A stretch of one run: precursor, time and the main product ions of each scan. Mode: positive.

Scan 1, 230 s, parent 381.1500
Medium (5–25 %): [50.9897 / 58.9674 / 69.9024 / 69.9064 / 169.9665 / 309.0859 / 363.8475]
Strong (25–60 %): [321.1322]
Very strong (> 60 %): [381.1512]

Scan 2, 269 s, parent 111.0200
Weak (≤ 5 %): [69.9344 / 77.9989 / 78.9991 / 88.9524 / 88.9684]
Medium (5–25 %): [70.9421 / 70.9582 / 87.0042 / 89.0021 / 98.0073]
Strong (25–60 %): [97.0096]
Very strong (> 60 %): [88.0044]

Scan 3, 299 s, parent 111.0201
Weak (≤ 5 %): [69.9344 / 77.9990 / 78.9991 / 88.9524 / 88.9685]
Medium (5–25 %): [70.9421 / 70.9582 / 87.0042 / 89.0020 / 98.0072]
Strong (25–60 %): [97.0096]
Very strong (> 60 %): [88.0043]

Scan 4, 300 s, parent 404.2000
Medium (5–25 %): [220.1698 / 284.1604 / 345.1876]
Very strong (> 60 %): [344.1837 / 404.2044]

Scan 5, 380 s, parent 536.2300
Medium (5–25 %): [63.0706 / 184.0734 / 195.0033 / 213.9580 / 293.9776 / 295.8727 / 306.9884 / 475.1774 / 536.2305]
Strong (25–60 %): [213.9408 / 228.9411]
Very strong (> 60 %): [215.9565 / 271.9830]

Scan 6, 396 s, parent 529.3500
Weak (≤ 5 %): [61.9165 / 92.0907 / 130.0750 / 179.8310 / 349.9575]
Medium (5–25 %): [188.1440 / 189.1284 / 207.1377 / 216.1381 / 262.1441]
Strong (25–60 %): [234.1488 / 298.1643]
Very strong (> 60 %): [280.1541]

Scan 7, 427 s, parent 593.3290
Medium (5–25 %): [56.0499 / 68.0215 / 81.0338 / 99.0444 / 105.9433 / 125.1266 / 207.9172 / 341.3047 / 392.2887]
Very strong (> 60 %): [593.3290]

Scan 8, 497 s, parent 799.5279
Weak (≤ 5 %): [137.1734 / 185.0771 / 467.8882]
Medium (5–25 %): [86.0966 / 125.0000 / 314.1725 / 378.1903 / 434.3904 / 464.7199 / 772.7163]
Very strong (> 60 %): [184.0734]

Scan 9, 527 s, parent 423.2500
Medium (5–25 %): [131.0004 / 143.0001 / 157.0161 / 167.0362 / 181.0529 / 191.0216 / 195.0673 / 209.0834 / 223.1012 / 237.1148 / 257.1036 / 360.2123]
Strong (25–60 %): [116.9720 / 116.9847 / 145.0158 / 158.9950 / 170.9948 / 173.0109 / 177.0058 / 185.0107 / 187.0266 / 199.0267 / 203.0212 / 377.2197]
Very strong (> 60 %): [174.9901 / 189.0057 / 341.1998 / 359.2089]

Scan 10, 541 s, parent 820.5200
Weak (≤ 5 %): [81.0701 / 95.0858 / 185.9912 / 289.1055 / 820.5283]
Medium (5–25 %): [86.0966 / 124.9376 / 124.9997 / 167.9800 / 185.0770]
Very strong (> 60 %): [184.0735]

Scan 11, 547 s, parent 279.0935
Medium (5–25 %): [80.9715 / 81.9252 / 144.1869]
Strong (25–60 %): [219.0570]
Very strong (> 60 %): [279.0937]

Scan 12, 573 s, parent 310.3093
Weak (≤ 5 %): [263.7163]
Medium (5–25 %): [246.9776]
Very strong (> 60 %): [310.3090]

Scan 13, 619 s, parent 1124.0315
Medium (5–25 %): [257.1338 / 587.5219 / 722.2204 / 792.0449 / 920.1930]
Very strong (> 60 %): [560.5002 / 586.5176]

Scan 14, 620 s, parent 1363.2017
Medium (5–25 %): [81.0700 / 110.8524 / 113.8927 / 125.0778 / 239.2809 / 315.7065 / 359.4308 / 587.5211 / 968.1931]
Strong (25–60 %): [560.5025]
Very strong (> 60 %): [586.5172]

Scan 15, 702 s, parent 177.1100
Medium (5–25 %): [94.0651]
Strong (25–60 %): [89.0598 / 136.0872]
Very strong (> 60 %): [177.1138]

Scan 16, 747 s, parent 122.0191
Weak (≤ 5 %): [60.9868 / 63.9276 / 80.0496 / 80.9303 / 80.9452 / 82.9487 / 84.9597 / 90.9477 / 95.0492 / 98.9972 / 99.0032 / 103.9426 / 103.9555 / 103.9619 / 104.0086 / 105.0337 / 113.9640 / 120.0237]
Medium (5–25 %): [72.9374 / 78.9971 / 97.0076 / 116.9662]
Strong (25–60 %): [62.9295]
Very strong (> 60 %): [122.0192]

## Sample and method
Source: Mus musculus
Acquired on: Q Exactive
Preparation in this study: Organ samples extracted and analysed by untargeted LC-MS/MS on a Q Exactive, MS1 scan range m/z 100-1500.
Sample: sex: female; material: brain
Project: ABX 3D Mouse Plates 22-28
